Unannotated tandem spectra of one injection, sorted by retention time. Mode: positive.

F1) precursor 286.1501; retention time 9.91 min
86.002 2
116.053 76
117.002 4
143.139 18
144.172 2
171.035 100
171.941 9
173.074 30
174.110 2
189.104 6
268.080 4

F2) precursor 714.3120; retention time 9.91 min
414.260 23
520.827 28
564.148 23
599.177 100
600.353 40
617.242 27
618.323 29
647.252 21
678.282 64
685.213 27
695.252 54
696.164 64
697.156 61
698.201 23

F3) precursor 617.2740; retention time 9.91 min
447.138 78
448.016 27
452.149 40
504.160 13
506.102 11
542.138 22
571.201 15
573.204 12
588.064 14
589.241 100
590.292 60
597.980 9
599.178 74
600.186 26

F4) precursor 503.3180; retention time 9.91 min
177.114 91
221.140 51
265.154 49
309.179 51
327.236 14
353.165 39
371.169 18
397.213 30
415.278 86
441.256 13
459.250 100
473.246 17
484.228 16
485.199 45

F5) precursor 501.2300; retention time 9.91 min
259.239 16
348.100 17
369.228 16
428.420 17
455.183 22
456.410 53
464.171 18
465.167 30
472.032 43
473.160 58
474.095 22
482.163 100
483.173 88
484.176 47

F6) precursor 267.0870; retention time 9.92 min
195.080 9
207.030 27
208.040 14
208.956 8
220.000 13
223.006 100
223.967 24
224.923 8
236.087 9
241.022 28
249.133 82
250.117 16
251.102 11
263.093 18

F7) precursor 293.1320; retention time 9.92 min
197.198 6
234.087 27
244.072 7
246.074 5
247.120 62
248.080 100
249.060 100
250.075 21
264.139 11
265.147 43
266.129 5
274.219 7
275.151 28
276.129 16

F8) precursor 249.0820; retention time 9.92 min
204.035 9
205.084 9
206.125 34
207.109 9
219.091 17
220.094 75
221.079 100
222.112 63
225.005 11
231.110 31
232.056 24
233.226 6
234.154 25
247.043 7

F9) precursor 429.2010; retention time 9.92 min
160.103 18
176.083 16
177.076 25
188.133 80
197.194 15
205.112 100
209.085 11
225.126 10
318.194 47
319.188 14
399.255 68
400.222 19
411.220 26
412.207 10

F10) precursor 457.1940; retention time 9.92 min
136.152 11
177.180 2
205.126 8
397.136 4
410.233 2
411.116 5
412.216 5
421.124 5
428.377 7
429.195 100
430.152 12
438.257 4
439.168 13
440.182 6

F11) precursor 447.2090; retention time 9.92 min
136.138 86
205.133 8
223.166 41
224.010 3
225.186 3
282.030 2
312.147 63
313.058 4
362.105 7
418.149 6
428.045 5
429.165 100
430.190 27
438.142 3

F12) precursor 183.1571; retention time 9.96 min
70.061 3
86.074 4
110.095 1
127.088 25
138.099 100
139.095 4
155.133 78
156.136 3

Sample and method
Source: Trichophyton erinacei
MS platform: Orbitrap Fusion
Study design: Culture broth extracts of the dermatophyte Trichophyton erinacei type strain were profiled by LC-MS and molecular networking to detect beta-lactam antibiotics. A pure penicillin G standard was run for comparison.
Strain: IMI 101051
Medium: Sabouraud dextrose broth
Extract: HP-20 resin, acetone eluate
Material: culture broth extract
Title: Dataset Creation from GNPS Molcular Networking
